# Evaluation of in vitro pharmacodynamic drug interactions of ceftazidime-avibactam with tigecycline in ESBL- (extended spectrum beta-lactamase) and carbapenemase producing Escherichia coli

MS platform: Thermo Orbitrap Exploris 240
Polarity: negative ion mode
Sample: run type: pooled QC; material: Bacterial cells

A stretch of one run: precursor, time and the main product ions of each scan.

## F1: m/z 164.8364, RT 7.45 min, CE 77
| m/z | rel. int. |
|---|---|
| 129.870 | 13 |
| 164.838 | 999 |

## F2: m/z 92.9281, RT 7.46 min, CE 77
| m/z | rel. int. |
|---|---|
| 50.074 | 41 |
| 61.224 | 50 |
| 65.854 | 40 |
| 65.858 | 47 |
| 92.928 | 999 |

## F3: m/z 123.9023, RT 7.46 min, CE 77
| m/z | rel. int. |
|---|---|
| 68.924 | 24 |
| 74.086 | 24 |
| 108.864 | 24 |
| 123.902 | 999 |

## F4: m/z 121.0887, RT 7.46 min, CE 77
| m/z | rel. int. |
|---|---|
| 43.635 | 35 |
| 51.233 | 38 |
| 67.821 | 34 |
| 69.556 | 39 |
| 76.040 | 38 |
| 121.089 | 999 |

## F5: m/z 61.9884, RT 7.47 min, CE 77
| m/z | rel. int. |
|---|---|
| 45.994 | 79 |
| 61.988 | 999 |

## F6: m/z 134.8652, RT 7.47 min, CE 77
| m/z | rel. int. |
|---|---|
| 99.926 | 40 |
| 134.866 | 999 |

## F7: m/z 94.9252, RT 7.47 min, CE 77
| m/z | rel. int. |
|---|---|
| 48.944 | 55 |
| 63.935 | 50 |
| 76.970 | 124 |
| 94.925 | 999 |

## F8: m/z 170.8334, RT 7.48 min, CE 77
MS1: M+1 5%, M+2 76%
| m/z | rel. int. |
|---|---|
| 152.016 | 9 |
| 170.834 | 999 |

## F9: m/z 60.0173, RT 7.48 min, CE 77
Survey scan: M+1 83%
| m/z | rel. int. |
|---|---|
| 59.014 | 5 |
| 60.017 | 999 |

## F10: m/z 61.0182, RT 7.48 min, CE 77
| m/z | rel. int. |
|---|---|
| 61.018 | 999 |

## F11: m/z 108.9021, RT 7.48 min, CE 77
| m/z | rel. int. |
|---|---|
| 61.855 | 201 |
| 69.096 | 217 |
| 80.260 | 190 |
| 84.617 | 207 |
| 108.902 | 999 |

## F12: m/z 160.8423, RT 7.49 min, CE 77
| m/z | rel. int. |
|---|---|
| 93.061 | 7 |
| 127.006 | 6 |
| 160.842 | 999 |

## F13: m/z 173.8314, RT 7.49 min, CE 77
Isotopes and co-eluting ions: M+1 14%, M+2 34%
| m/z | rel. int. |
|---|---|
| 96.059 | 60 |
| 136.862 | 78 |
| 150.173 | 49 |
| 155.947 | 167 |
| 173.832 | 999 |

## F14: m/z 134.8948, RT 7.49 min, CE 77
| m/z | rel. int. |
|---|---|
| 99.926 | 123 |
| 134.895 | 999 |

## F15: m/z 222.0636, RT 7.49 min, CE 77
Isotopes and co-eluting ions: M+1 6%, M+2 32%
| m/z | rel. int. |
|---|---|
| 51.937 | 311 |
| 70.893 | 326 |
| 103.137 | 343 |
| 123.903 | 999 |
| 160.185 | 319 |
| 163.171 | 285 |

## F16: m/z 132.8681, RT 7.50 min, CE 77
| m/z | rel. int. |
|---|---|
| 132.841 | 8 |
| 132.868 | 999 |
| 132.889 | 11 |
| 132.901 | 11 |
| 133.052 | 42 |

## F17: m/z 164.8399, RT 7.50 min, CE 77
| m/z | rel. int. |
|---|---|
| 65.806 | 11 |
| 82.959 | 11 |
| 93.666 | 10 |
| 95.190 | 10 |
| 121.030 | 13 |
| 133.575 | 11 |
| 164.838 | 999 |

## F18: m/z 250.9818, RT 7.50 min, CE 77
| m/z | rel. int. |
|---|---|
| 51.144 | 652 |
| 76.970 | 896 |
| 86.520 | 664 |
| 87.057 | 999 |
| 146.666 | 791 |
| 174.250 | 684 |

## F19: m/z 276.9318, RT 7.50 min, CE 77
| m/z | rel. int. |
|---|---|
| 50.990 | 119 |
| 214.914 | 239 |
| 222.992 | 149 |
| 240.912 | 225 |
| 258.921 | 999 |
| 276.933 | 590 |

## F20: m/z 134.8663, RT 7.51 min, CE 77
| m/z | rel. int. |
|---|---|
| 99.926 | 40 |
| 134.866 | 999 |

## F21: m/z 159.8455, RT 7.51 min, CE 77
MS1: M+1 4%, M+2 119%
| m/z | rel. int. |
|---|---|
| 58.825 | 51 |
| 64.165 | 60 |
| 75.267 | 54 |
| 90.052 | 74 |
| 159.845 | 999 |

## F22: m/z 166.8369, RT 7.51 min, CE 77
| m/z | rel. int. |
|---|---|
| 76.970 | 33 |
| 148.973 | 97 |
| 166.836 | 999 |

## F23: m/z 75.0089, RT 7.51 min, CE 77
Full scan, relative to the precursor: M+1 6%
| m/z | rel. int. |
|---|---|
| 49.846 | 40 |
| 75.009 | 999 |

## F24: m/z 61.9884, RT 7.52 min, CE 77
| m/z | rel. int. |
|---|---|
| 45.994 | 79 |
| 61.988 | 999 |

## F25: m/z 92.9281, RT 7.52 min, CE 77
| m/z | rel. int. |
|---|---|
| 48.198 | 35 |
| 50.476 | 35 |
| 52.667 | 34 |
| 56.389 | 37 |
| 92.928 | 999 |

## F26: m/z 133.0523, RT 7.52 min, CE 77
| m/z | rel. int. |
|---|---|
| 132.847 | 10 |
| 132.868 | 999 |
| 132.888 | 8 |
| 132.901 | 10 |
| 133.052 | 91 |

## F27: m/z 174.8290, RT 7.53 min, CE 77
| m/z | rel. int. |
|---|---|
| 78.959 | 12 |
| 174.829 | 999 |

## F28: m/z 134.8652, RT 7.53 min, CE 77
| m/z | rel. int. |
|---|---|
| 99.926 | 40 |
| 134.866 | 999 |

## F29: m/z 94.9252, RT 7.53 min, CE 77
| m/z | rel. int. |
|---|---|
| 42.399 | 63 |
| 76.970 | 133 |
| 94.925 | 999 |

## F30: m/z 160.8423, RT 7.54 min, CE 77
| m/z | rel. int. |
|---|---|
| 74.012 | 9 |
| 160.842 | 999 |

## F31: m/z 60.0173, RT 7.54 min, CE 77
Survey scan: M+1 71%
| m/z | rel. int. |
|---|---|
| 60.017 | 999 |

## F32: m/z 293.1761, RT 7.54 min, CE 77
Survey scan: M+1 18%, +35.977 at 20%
| m/z | rel. int. |
|---|---|
| 71.014 | 45 |
| 192.116 | 50 |
| 193.160 | 63 |
| 220.147 | 540 |
| 221.155 | 999 |
| 236.106 | 512 |
| 274.881 | 86 |

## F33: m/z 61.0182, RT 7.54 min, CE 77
| m/z | rel. int. |
|---|---|
| 40.666 | 13 |
| 44.843 | 12 |
| 44.976 | 12 |
| 46.851 | 12 |
| 61.018 | 999 |

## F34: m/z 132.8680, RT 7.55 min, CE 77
| m/z | rel. int. |
|---|---|
| 132.841 | 9 |
| 132.868 | 999 |
| 132.889 | 15 |
| 132.901 | 9 |
| 133.052 | 69 |

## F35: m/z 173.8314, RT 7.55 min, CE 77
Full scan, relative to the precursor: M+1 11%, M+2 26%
| m/z | rel. int. |
|---|---|
| 51.924 | 55 |
| 136.864 | 124 |
| 155.948 | 218 |
| 173.831 | 999 |

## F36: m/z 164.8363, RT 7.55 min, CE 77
| m/z | rel. int. |
|---|---|
| 51.355 | 12 |
| 65.208 | 13 |
| 76.149 | 12 |
| 95.168 | 13 |
| 121.030 | 13 |
| 147.783 | 11 |
| 164.838 | 999 |

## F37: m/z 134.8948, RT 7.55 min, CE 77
| m/z | rel. int. |
|---|---|
| 99.926 | 143 |
| 134.894 | 999 |

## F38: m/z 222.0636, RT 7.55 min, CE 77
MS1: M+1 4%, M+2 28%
| m/z | rel. int. |
|---|---|
| 56.120 | 329 |
| 123.902 | 999 |
| 199.120 | 271 |

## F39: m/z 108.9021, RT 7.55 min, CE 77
| m/z | rel. int. |
|---|---|
| 48.245 | 172 |
| 61.693 | 192 |
| 61.704 | 185 |
| 92.095 | 183 |
| 108.902 | 999 |

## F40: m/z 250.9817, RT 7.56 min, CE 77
| m/z | rel. int. |
|---|---|
| 66.285 | 748 |
| 83.546 | 853 |
| 121.829 | 687 |
| 126.859 | 741 |
| 178.984 | 999 |
| 209.911 | 792 |

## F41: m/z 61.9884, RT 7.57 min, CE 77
| m/z | rel. int. |
|---|---|
| 45.994 | 84 |
| 61.988 | 999 |

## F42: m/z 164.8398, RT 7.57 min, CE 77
| m/z | rel. int. |
|---|---|
| 92.979 | 13 |
| 114.039 | 12 |
| 121.029 | 15 |
| 164.838 | 999 |

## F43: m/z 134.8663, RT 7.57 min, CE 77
| m/z | rel. int. |
|---|---|
| 99.926 | 39 |
| 134.866 | 999 |

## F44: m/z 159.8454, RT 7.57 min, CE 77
| m/z | rel. int. |
|---|---|
| 78.852 | 61 |
| 159.845 | 999 |

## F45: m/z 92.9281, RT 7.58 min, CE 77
| m/z | rel. int. |
|---|---|
| 72.951 | 40 |
| 75.063 | 42 |
| 88.034 | 38 |
| 92.928 | 999 |

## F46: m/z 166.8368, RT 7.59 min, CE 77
| m/z | rel. int. |
|---|---|
| 54.934 | 24 |
| 76.970 | 27 |
| 120.943 | 23 |
| 148.973 | 86 |
| 166.836 | 999 |

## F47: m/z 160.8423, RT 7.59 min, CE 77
| m/z | rel. int. |
|---|---|
| 115.894 | 6 |
| 116.929 | 12 |
| 160.842 | 999 |

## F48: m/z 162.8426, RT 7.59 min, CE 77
| m/z | rel. int. |
|---|---|
| 57.921 | 6 |
| 118.993 | 12 |
| 162.840 | 999 |

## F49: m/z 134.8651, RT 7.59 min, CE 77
| m/z | rel. int. |
|---|---|
| 99.926 | 31 |
| 134.866 | 999 |

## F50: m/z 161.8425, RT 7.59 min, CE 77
| m/z | rel. int. |
|---|---|
| 43.336 | 53 |
| 54.305 | 46 |
| 61.310 | 50 |
| 64.021 | 51 |
| 88.703 | 51 |
| 97.378 | 48 |
| 161.842 | 999 |

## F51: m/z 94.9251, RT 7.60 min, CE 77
| m/z | rel. int. |
|---|---|
| 53.577 | 52 |
| 58.700 | 57 |
| 60.556 | 54 |
| 70.195 | 58 |
| 76.970 | 106 |
| 94.925 | 999 |
